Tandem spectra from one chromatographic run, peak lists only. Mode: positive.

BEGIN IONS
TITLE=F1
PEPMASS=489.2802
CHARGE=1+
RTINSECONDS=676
123.1196 5
317.0517 16
331.2231 5
345.3143 4
357.2689 4
359.2302 10
377.1500 21
400.8110 5
401.4395 5
428.7420 4
429.4100 9
431.4077 8
439.4990 7
443.4980 8
445.4249 9
453.4317 19
454.3905 6
457.4916 9
470.5091 14
471.4187 100
472.3123 32
480.8625 37
END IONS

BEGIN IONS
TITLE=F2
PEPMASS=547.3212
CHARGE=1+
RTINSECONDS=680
245.2030 4
267.1944 5
343.2675 3
361.3497 4
415.3120 3
417.2915 14
443.2871 3
447.2715 6
459.3029 6
473.2581 3
485.3667 4
487.2684 17
488.2180 4
489.3177 10
501.3492 4
503.2880 7
511.4064 9
512.2300 7
515.4801 3
528.5878 35
529.4611 100
530.3524 29
END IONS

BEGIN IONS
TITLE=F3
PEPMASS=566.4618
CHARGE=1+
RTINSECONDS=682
311.3532 21
548.8934 12
549.4941 100
END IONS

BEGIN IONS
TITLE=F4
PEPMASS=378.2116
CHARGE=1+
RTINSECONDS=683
97.0941 41
99.0345 46
101.1283 12
111.0758 25
113.0090 35
115.0610 29
123.0568 31
125.0877 11
137.1264 11
141.0421 30
142.1721 10
157.0713 48
159.1284 10
191.1151 10
248.2562 27
290.2198 14
318.2599 20
320.2351 12
343.2043 14
359.3994 36
360.2657 100
361.2408 62
END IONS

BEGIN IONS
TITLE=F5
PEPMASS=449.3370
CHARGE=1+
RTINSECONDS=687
123.1602 4
223.2321 5
251.2704 4
289.1659 5
291.2473 4
293.2357 4
305.2435 4
319.2781 10
335.2141 14
349.2595 10
361.3685 17
387.4046 7
389.2483 33
390.0871 4
391.3956 12
403.3347 13
405.4799 6
413.3394 15
414.3500 5
430.4483 8
431.3985 100
432.3122 23
END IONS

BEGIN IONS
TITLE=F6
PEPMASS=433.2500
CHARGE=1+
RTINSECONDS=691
205.1976 5
275.2291 5
283.2047 7
289.1854 7
303.2013 6
313.3865 6
319.0712 8
320.9870 17
322.9201 8
333.0966 7
345.1740 13
371.3340 6
373.0710 16
375.2618 11
387.3545 8
389.0444 6
397.2030 16
398.2728 11
405.3694 5
414.2859 8
415.3105 100
416.2234 77
END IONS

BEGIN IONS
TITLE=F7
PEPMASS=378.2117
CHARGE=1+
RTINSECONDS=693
99.1284 55
101.0892 17
106.9612 10
113.0279 32
115.0699 36
123.1288 20
124.9819 10
137.1212 9
139.1559 9
141.0423 31
142.1806 11
157.0818 36
171.1963 9
223.2303 13
231.2297 14
248.2698 28
290.2258 14
318.1937 16
343.2501 30
350.3949 9
360.2694 100
361.2621 61
END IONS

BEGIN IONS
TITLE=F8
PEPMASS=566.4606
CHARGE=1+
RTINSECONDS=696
311.3371 19
436.2796 2
505.5763 2
506.3578 5
507.3402 3
508.2948 3
531.3027 3
548.4930 19
549.4413 100
END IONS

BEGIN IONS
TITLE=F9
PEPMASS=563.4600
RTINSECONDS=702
95.0852 82
97.0646 92
97.1010 61
99.0434 82
101.0594 44
109.1006 81
111.0808 56
121.1013 44
123.0803 95
123.1168 56
176.0776 43
179.1381 43
205.0909 46
308.2626 45
323.9773 39
332.2447 50
362.2879 42
420.3911 57
429.2555 43
526.4722 51
544.4828 100
545.4933 86
END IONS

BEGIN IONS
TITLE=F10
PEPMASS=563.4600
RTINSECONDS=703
335.1259 6
377.4411 8
419.4320 9
432.3912 7
433.2791 18
449.3747 7
450.3765 6
463.3171 7
475.1999 11
487.5200 7
501.4404 10
503.2560 34
505.3391 19
517.5085 10
519.3159 9
526.5521 10
527.5395 15
528.4429 8
544.6350 53
545.4939 100
546.2906 27
554.5273 8
END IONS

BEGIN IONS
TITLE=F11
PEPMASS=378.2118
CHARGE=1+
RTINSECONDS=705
93.1307 7
95.1221 13
99.1179 47
109.0885 9
111.1104 34
113.0343 24
115.1012 27
123.1104 36
137.1817 17
141.0607 24
155.1575 13
157.0051 39
231.1735 14
248.0995 24
289.2713 8
290.2561 12
318.1857 27
342.3793 12
343.2305 10
359.3881 43
360.2872 100
361.2228 64
END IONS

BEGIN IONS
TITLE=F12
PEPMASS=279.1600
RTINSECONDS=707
109.0926 6
123.1383 8
137.0988 9
149.0635 20
165.1602 4
167.0442 70
177.1063 5
179.1848 6
181.2312 5
191.1107 7
195.2105 5
203.2260 5
205.1297 8
209.1475 6
219.1320 14
221.1954 9
223.1585 7
233.1622 12
237.0615 8
243.2115 25
261.1893 100
279.1579 40
END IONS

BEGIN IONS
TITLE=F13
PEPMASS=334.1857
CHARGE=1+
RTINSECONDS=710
97.0854 21
101.0608 30
111.1365 9
113.1019 22
123.1529 12
131.1212 6
141.0902 13
149.0514 13
155.0612 10
157.1513 15
167.1531 16
169.1940 30
171.1425 23
215.2050 14
227.2352 7
257.1696 13
274.1865 6
289.2064 6
299.2567 8
306.3630 6
316.2926 56
317.2144 100
END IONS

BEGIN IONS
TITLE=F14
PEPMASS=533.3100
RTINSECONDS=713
265.2540 5
343.0950 5
403.2400 18
417.4080 8
419.2885 7
431.3744 5
433.4104 5
435.2535 7
445.3797 12
459.2623 7
471.4101 7
473.2851 15
475.3608 15
487.4375 10
497.4656 31
498.3834 8
514.7157 14
515.4513 100
516.3422 29
521.8234 5
524.8471 39
525.5396 6
END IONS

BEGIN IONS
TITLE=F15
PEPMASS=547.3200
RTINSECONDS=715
295.1438 6
357.1625 4
363.1635 4
377.3136 4
403.4104 4
415.2903 4
417.2797 10
419.3663 5
443.2112 4
459.4105 11
473.3247 5
485.3623 4
487.3353 10
489.3322 8
501.3325 3
503.3035 5
511.2889 9
512.3466 6
528.6659 19
529.4776 100
530.3780 27
538.8821 3
END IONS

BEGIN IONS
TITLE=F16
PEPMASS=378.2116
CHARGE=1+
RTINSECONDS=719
97.1241 54
99.0795 61
101.0624 23
109.0853 14
123.1064 31
127.0755 9
141.1752 23
142.1567 21
155.1264 14
157.0715 49
171.1618 13
203.1312 9
248.1832 37
289.2920 13
318.1351 27
319.1827 9
320.2272 11
342.2500 10
343.2548 22
359.3316 22
360.3085 100
361.2321 59
END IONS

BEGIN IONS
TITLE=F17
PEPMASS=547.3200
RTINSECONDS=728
275.2226 4
295.2936 4
305.2921 4
341.2233 4
361.3523 5
375.2390 4
417.3003 15
443.3982 4
459.3578 10
471.3854 6
473.4393 5
487.3263 12
488.6721 3
489.4319 12
501.5599 6
503.3376 7
511.4968 8
512.3347 8
528.7106 31
529.5470 100
530.3772 30
538.7546 11
END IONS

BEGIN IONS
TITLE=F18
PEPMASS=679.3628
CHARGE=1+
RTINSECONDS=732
218.9164 19
307.1206 18
309.2872 21
325.2741 19
391.2984 18
421.2586 28
435.3996 23
437.2326 36
465.3481 22
547.4535 20
549.5398 19
556.5858 17
563.3972 22
591.3585 19
605.5936 24
619.5341 38
620.5271 16
633.5140 24
635.3596 22
660.4170 15
661.5246 89
662.5740 100
END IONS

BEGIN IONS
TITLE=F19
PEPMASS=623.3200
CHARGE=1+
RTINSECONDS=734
147.1170 8
148.1201 4
189.1637 3
190.1668 2
223.0515 2
239.0469 3
244.9974 8
279.1144 2
295.1090 4
296.1126 3
321.0284 3
377.0912 7
378.0945 7
433.1537 45
434.1573 69
435.1597 12
510.1879 2
566.2503 4
623.3163 100
END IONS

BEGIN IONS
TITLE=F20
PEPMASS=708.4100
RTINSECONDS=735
404.3090 16
471.0384 15
475.3485 14
477.7747 17
478.4380 21
520.5168 20
578.2901 36
594.5270 20
603.3102 17
619.6215 14
620.5239 15
621.4417 90
623.4283 15
630.7713 14
648.5199 29
650.5663 30
662.7453 15
673.4835 17
678.7241 17
689.3946 28
690.6210 85
691.6427 100
END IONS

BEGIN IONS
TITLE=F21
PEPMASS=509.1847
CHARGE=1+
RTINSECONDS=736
223.0487 13
279.1097 9
397.0582 4
453.1495 100
460.1579 4
509.1813 40
END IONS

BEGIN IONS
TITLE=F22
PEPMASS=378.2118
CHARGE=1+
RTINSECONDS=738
95.1226 10
97.0154 37
99.0673 34
101.1101 20
111.0717 27
113.1492 29
115.0717 42
123.1449 19
141.1501 20
155.1211 17
156.9638 31
159.1449 8
165.1842 9
171.1871 10
191.2051 8
196.2271 8
248.0555 35
290.3120 12
318.1912 14
343.2798 19
360.2795 100
361.1533 79
END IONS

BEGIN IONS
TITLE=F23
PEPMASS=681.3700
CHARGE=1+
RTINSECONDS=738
93.0268 5
94.0268 5
122.1609 5
123.0416 11
133.0855 11
151.1465 5
195.0993 6
250.2523 11
255.9189 6
262.2530 100
263.2558 21
267.1196 7
277.0341 5
280.2645 13
302.3047 5
311.2981 8
323.1495 6
375.1283 5
401.9005 5
502.4930 7
622.3079 10
633.4115 5
END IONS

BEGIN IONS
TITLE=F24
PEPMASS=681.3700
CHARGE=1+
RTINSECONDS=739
363.1788 16
393.3073 15
395.2387 15
409.2499 17
437.2128 21
465.0794 16
500.6570 56
501.5842 15
507.3898 16
518.6608 22
549.5043 18
551.4468 78
567.5988 17
593.2911 37
607.4025 18
621.3882 87
622.4421 100
623.4415 28
662.7208 24
663.5648 67
664.5518 23
672.3382 31
END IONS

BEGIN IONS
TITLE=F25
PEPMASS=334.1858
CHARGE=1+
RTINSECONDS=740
101.1196 26
109.0731 19
111.0723 10
113.1282 21
115.1372 23
139.1237 7
141.1323 11
149.1456 21
157.0497 21
167.0871 19
169.1740 22
171.1353 27
203.1451 10
204.1673 11
215.1462 19
257.1064 8
267.0410 7
274.1273 27
299.2895 24
306.1335 9
316.1218 53
317.1969 100
END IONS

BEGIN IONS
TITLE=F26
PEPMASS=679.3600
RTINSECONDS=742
283.3185 20
352.3240 13
405.3679 16
449.3888 17
463.3924 14
475.4070 14
491.4109 23
493.3829 14
505.4994 15
549.3708 65
565.4180 23
591.5459 25
603.4633 21
605.3912 21
619.4543 45
621.4846 43
623.5883 22
633.4815 19
635.4282 20
660.7825 21
661.6262 100
662.7126 71
END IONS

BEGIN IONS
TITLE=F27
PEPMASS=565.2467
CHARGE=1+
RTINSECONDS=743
104.1068 100
105.1100 4
124.9999 3
133.0858 4
159.0798 3
184.0734 19
215.1428 6
223.0517 12
271.2051 7
279.1148 13
335.1762 6
377.0910 3
453.1220 9
509.1847 15
565.2456 11
END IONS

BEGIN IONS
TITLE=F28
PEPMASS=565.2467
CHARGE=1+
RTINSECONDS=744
215.1621 3
241.1794 5
271.2433 9
279.2139 7
335.1793 18
407.3994 3
435.2314 4
451.3590 4
453.2968 7
477.3467 5
489.4365 3
503.3484 3
504.6171 3
505.4707 8
507.4188 6
509.2441 100
519.5642 3
521.1513 3
529.6008 3
546.5747 10
547.4451 37
548.3636 21
END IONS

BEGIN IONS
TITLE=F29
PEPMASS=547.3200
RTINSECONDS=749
245.1617 4
254.9835 4
295.1457 6
399.2969 3
403.3603 5
417.3515 13
447.4628 4
459.2164 16
473.3938 4
485.4321 5
487.2798 13
489.3660 14
501.3982 7
503.4592 5
510.5095 4
511.4447 8
512.3618 6
515.5576 4
528.6212 26
529.4937 100
530.3380 39
538.5862 8
END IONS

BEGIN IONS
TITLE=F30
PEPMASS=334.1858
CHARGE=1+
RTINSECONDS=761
97.0298 33
99.0634 29
101.0212 35
111.1462 12
113.0775 19
115.1443 34
123.1423 22
149.0905 19
153.0726 10
157.0845 12
167.0016 14
169.1038 34
171.1341 38
204.2076 10
215.0819 24
256.1024 12
259.1171 13
274.2927 16
288.2747 19
299.2122 24
316.2289 90
317.2061 100
END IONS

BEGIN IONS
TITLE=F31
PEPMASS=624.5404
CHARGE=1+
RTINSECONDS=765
133.0348 6
141.1621 2
177.0676 6
221.1622 7
223.1899 2
229.2626 2
239.2142 2
265.1408 3
273.1829 9
283.1359 4
309.2538 3
327.1912 56
411.2670 5
425.3122 5
467.3436 100
564.3198 2
566.4390 2
589.5065 2
606.6275 7
607.5095 28
END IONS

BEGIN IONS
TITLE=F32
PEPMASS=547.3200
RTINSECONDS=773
313.3536 5
370.8601 5
373.2689 5
389.2402 6
405.2460 6
415.2497 8
417.2036 20
447.3138 10
459.3630 12
473.4231 6
487.3546 24
489.3647 19
501.5390 7
503.3963 9
511.5988 13
512.3242 11
515.4920 7
528.5479 52
529.5052 100
530.3632 44
538.2333 6
538.9048 10
END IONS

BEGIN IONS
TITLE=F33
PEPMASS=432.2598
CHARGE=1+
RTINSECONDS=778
141.1712 10
275.1797 10
289.2135 8
303.2149 5
305.3755 6
313.3656 10
319.2339 11
321.0077 17
322.6919 7
333.1395 8
345.2548 9
373.2954 13
375.2729 16
377.2894 6
387.4005 11
389.2917 11
397.1654 11
398.3276 7
405.3895 8
415.3740 100
416.2853 95
424.7612 9
END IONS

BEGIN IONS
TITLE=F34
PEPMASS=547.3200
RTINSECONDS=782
341.2639 4
393.4731 4
403.4081 4
405.4406 5
414.9041 7
417.3043 17
433.2834 6
459.3214 12
471.3669 8
473.4763 7
485.3554 4
487.3697 16
489.4447 15
501.5515 8
503.4230 9
511.5086 15
512.4250 15
515.3444 4
528.4460 37
529.4496 100
530.4545 39
538.7463 10
END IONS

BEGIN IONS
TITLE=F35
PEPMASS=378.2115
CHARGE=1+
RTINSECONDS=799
97.0417 40
99.1342 47
101.1100 22
109.1448 10
111.1478 11
113.1196 32
115.0925 36
123.0409 23
137.0274 11
141.0900 22
142.1039 13
157.1161 33
159.1385 8
179.2026 10
248.2445 21
290.2096 11
318.2782 12
342.2878 13
343.2275 15
359.3694 30
360.3231 100
361.1989 62
END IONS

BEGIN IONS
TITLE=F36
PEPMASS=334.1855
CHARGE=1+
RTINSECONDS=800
95.1159 12
97.0656 52
99.0676 28
101.0457 28
109.0828 23
111.1066 12
113.0331 29
115.1298 16
123.1290 10
131.1137 10
141.1593 14
149.0151 11
155.1512 14
157.0589 19
169.0789 42
171.0354 31
187.2005 10
274.2510 17
298.2857 16
299.2106 23
316.1910 89
317.1797 100
END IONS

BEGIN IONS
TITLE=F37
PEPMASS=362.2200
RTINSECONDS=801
99.0750 25
101.1331 10
111.0460 8
113.0867 18
141.1341 5
157.1272 13
181.1831 13
195.1961 4
215.1246 4
232.2314 3
277.2866 5
285.1749 4
287.2538 6
295.2990 3
299.2029 6
302.2164 9
303.2194 4
327.2590 10
344.3326 41
345.1783 100
345.8265 5
347.2012 4
END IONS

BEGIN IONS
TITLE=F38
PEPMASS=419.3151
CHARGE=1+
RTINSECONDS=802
71.0378 12
85.0976 28
123.0137 4
127.1185 77
141.1820 6
149.1086 7
179.0826 3
261.1770 10
275.0981 100
289.1495 13
293.1592 36
307.2789 3
319.2047 3
345.2705 3
359.1625 10
361.2720 4
363.1736 11
373.2151 4
375.3201 4
383.2978 6
401.3405 38
402.3579 11
END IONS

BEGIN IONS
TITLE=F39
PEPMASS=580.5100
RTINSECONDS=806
133.0045 3
177.0839 4
184.0321 17
273.2243 4
283.1366 38
367.2525 4
423.3203 75
562.4377 100
563.4477 17
END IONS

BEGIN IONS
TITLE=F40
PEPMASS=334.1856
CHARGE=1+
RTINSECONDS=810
97.1358 53
98.9896 19
101.0849 38
109.1503 24
113.1066 16
115.1098 32
123.1485 12
129.0082 13
131.0931 13
148.9995 31
157.0266 26
167.1637 16
169.1129 25
171.1420 35
215.1424 17
225.1885 13
257.2774 14
271.2165 12
274.3373 13
299.2717 28
316.2719 89
317.2477 100
END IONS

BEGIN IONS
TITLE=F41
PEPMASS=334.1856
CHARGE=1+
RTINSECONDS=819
109.1215 12
111.1154 8
113.0722 37
115.1565 20
123.1245 6
131.1577 14
149.1827 17
155.1198 8
157.0237 19
167.1212 17
169.2011 26
171.1118 31
189.0758 6
204.1567 7
215.2187 23
243.2547 7
257.1747 9
274.1968 16
289.1524 9
299.2368 32
316.2584 91
317.2686 100
END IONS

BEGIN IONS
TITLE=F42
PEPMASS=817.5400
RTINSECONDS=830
282.9684 100
441.2957 3
499.4192 3
535.4919 24
555.3709 4
557.5590 30
559.3768 2
569.4150 3
575.5580 5
587.4229 3
645.5598 2
687.4854 13
699.1979 3
703.2723 3
729.5371 4
743.4916 4
757.4731 8
759.5839 4
773.3746 5
785.7462 3
799.5627 14
800.7664 10
END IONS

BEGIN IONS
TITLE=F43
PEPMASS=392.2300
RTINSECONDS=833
97.1076 17
99.0259 20
113.1452 56
114.1530 17
149.0843 99
150.0735 53
157.1058 23
167.0107 19
168.0844 12
169.1299 11
261.1771 14
262.1869 28
279.2016 44
280.2524 100
329.2502 11
348.2760 10
349.1679 8
356.2060 10
357.1703 32
374.2890 74
375.2395 77
384.3126 14
END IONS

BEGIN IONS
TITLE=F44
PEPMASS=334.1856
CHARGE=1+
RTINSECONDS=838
97.0836 37
99.0525 19
101.1241 28
109.1326 19
111.1049 16
113.1174 29
115.0547 21
123.1501 11
131.1718 9
141.0829 12
149.0614 21
157.0906 21
169.1750 25
171.1621 28
204.2109 9
215.1689 19
274.2552 20
275.1903 10
298.2521 8
299.1678 20
316.1973 70
317.1736 100
END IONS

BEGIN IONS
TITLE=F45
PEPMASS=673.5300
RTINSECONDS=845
184.0402 100
543.3611 3
655.5557 16
656.6073 5
END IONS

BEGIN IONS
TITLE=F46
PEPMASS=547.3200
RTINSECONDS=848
305.1371 8
309.2372 5
343.2316 5
361.2306 6
403.2992 5
415.3294 5
417.1453 21
447.3082 6
459.3101 9
473.3479 6
485.4364 6
487.1820 27
488.3215 6
489.3024 25
501.3988 7
503.4486 7
511.4165 14
512.3182 10
528.5873 38
529.4645 100
530.3438 49
538.6302 8
END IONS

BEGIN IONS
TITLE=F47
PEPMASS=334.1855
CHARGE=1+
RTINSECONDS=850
99.0888 23
101.1266 22
109.1086 21
113.0826 23
115.1207 23
123.1459 12
137.1268 7
141.1596 10
149.1339 14
157.1344 13
167.1335 17
169.1408 26
171.2053 39
203.2491 7
204.2242 10
215.1825 25
274.2392 15
292.1993 9
299.2523 30
306.2435 10
316.2353 67
317.2767 100
END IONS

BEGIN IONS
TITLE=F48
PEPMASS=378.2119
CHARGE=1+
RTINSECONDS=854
95.0280 19
99.1276 64
109.1381 14
111.1397 18
113.0792 46
114.1175 85
115.1457 46
123.1187 24
141.1727 31
153.1243 15
155.2018 13
157.0612 41
231.2741 13
248.2501 33
290.2808 18
318.1574 39
320.3153 11
342.2572 12
343.2039 17
359.3520 19
360.3379 100
361.1831 91
END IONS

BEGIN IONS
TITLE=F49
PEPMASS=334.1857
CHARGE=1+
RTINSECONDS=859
95.1312 7
101.0716 22
109.0973 12
113.1109 17
115.1377 17
123.1558 16
127.1547 7
139.1033 7
141.1759 9
149.0616 18
155.1593 6
157.0333 13
167.0616 16
169.1950 27
171.1282 25
204.1068 7
215.1958 10
274.2513 12
299.3375 22
306.2694 8
316.1983 58
317.1536 100
END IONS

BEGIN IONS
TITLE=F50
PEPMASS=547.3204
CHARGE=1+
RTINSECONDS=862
262.2531 18
305.2282 5
361.2725 6
417.3036 23
427.2634 6
447.4292 5
459.2860 14
470.4103 5
471.3623 8
473.2398 5
485.5137 6
487.2866 21
488.7108 9
489.4070 7
501.4780 7
503.0367 10
511.3111 9
512.2632 8
528.6475 50
529.4529 100
530.3214 49
538.5360 14
END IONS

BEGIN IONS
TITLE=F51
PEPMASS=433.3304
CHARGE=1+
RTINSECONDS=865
99.1071 24
127.0930 88
141.1443 89
149.0715 10
167.1192 4
275.1286 100
289.1378 99
293.1722 35
307.2048 33
312.3808 3
313.3532 5
321.1264 7
345.2940 3
371.3524 3
373.1741 11
375.2301 4
387.4159 4
389.3539 4
397.3401 5
398.3154 5
415.3788 47
416.2935 44
END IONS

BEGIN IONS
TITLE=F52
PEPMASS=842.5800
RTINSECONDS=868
310.1615 19
365.9158 18
381.3014 17
402.3595 22
497.5271 20
561.4225 29
601.4208 20
624.3005 18
702.5895 29
712.5764 21
721.3387 21
734.3104 18
779.7666 31
782.3420 47
783.6130 69
789.7421 23
798.3326 25
806.8704 29
807.7857 32
824.1826 100
824.8297 39
825.6522 27
END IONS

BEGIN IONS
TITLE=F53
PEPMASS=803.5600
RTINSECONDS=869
203.1200 6
204.1533 4
219.1689 100
220.1503 70
221.1498 18
560.4586 2
561.3444 3
562.2454 3
673.6901 2
728.9163 2
729.8099 7
730.5215 11
784.7794 8
786.0239 38
786.6409 41
END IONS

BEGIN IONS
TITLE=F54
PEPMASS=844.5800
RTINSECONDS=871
282.1815 22
311.1891 20
365.3759 21
424.0798 20
502.5594 29
520.6472 35
656.6215 45
676.4608 21
712.4531 28
714.4891 66
724.6635 40
745.2590 44
759.4166 19
784.4096 70
785.6693 89
786.5233 25
800.5422 52
808.5035 33
809.6283 53
826.0048 40
826.7902 100
827.5936 64
END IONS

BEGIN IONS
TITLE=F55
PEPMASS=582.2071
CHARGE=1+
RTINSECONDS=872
237.0588 35
311.0864 5
371.0680 7
385.0809 2
532.5044 11
533.1539 100
END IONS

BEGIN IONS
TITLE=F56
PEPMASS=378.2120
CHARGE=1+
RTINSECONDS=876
97.0783 49
101.0789 21
109.0997 8
111.0256 25
113.0269 33
115.1261 41
123.1027 28
125.1335 10
139.1846 11
141.0534 21
142.1802 17
157.1707 38
227.2167 8
248.1394 37
311.1612 11
315.2820 8
318.2387 20
343.3092 12
359.2183 33
360.2473 100
361.1919 83
363.2415 7
END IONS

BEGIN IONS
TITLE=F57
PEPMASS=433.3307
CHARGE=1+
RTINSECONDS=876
99.1169 23
127.0954 87
141.1257 99
149.0185 11
275.1135 97
289.1014 100
293.2858 29
303.3070 3
307.1641 25
313.2729 3
319.1398 3
320.9639 6
333.2484 3
345.1849 4
373.3347 8
375.3268 6
387.2351 4
389.3262 3
397.4388 5
415.3759 45
416.2551 41
433.3259 54
END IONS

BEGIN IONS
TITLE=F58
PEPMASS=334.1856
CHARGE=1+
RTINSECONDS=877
97.1183 32
99.1154 9
101.0699 38
109.1374 25
113.1436 21
131.0986 12
137.1601 9
141.0613 10
149.0323 19
157.1294 16
167.1342 16
169.1216 26
171.1321 30
183.1548 9
204.2073 11
215.1960 15
243.2963 13
257.1488 17
292.3240 12
299.1762 12
316.2449 83
317.1881 100
END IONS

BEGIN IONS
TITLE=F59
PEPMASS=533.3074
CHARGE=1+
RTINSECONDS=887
254.9117 8
285.0070 6
403.2822 20
417.4288 7
433.2168 13
445.3387 16
456.4675 8
459.3726 8
461.2341 6
473.2877 43
475.1144 27
476.1390 6
487.5276 11
489.1311 8
497.5954 20
498.3345 22
514.2386 10
515.4110 100
516.4138 45
521.9392 9
524.8087 45
525.4329 8
END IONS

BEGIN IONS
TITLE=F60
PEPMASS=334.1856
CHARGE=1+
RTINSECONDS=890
97.0648 28
109.1203 11
111.0953 12
115.0992 16
123.1134 11
125.0576 11
149.1524 15
153.1498 12
157.0556 22
167.1158 15
169.1802 26
171.1915 22
202.2596 10
204.1661 16
213.2526 10
215.2026 12
243.2625 11
274.2045 18
288.2207 10
299.3094 22
316.2403 70
317.2817 100
END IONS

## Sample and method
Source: Homo sapiens
MS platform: LTQ Velos ETD
Sample: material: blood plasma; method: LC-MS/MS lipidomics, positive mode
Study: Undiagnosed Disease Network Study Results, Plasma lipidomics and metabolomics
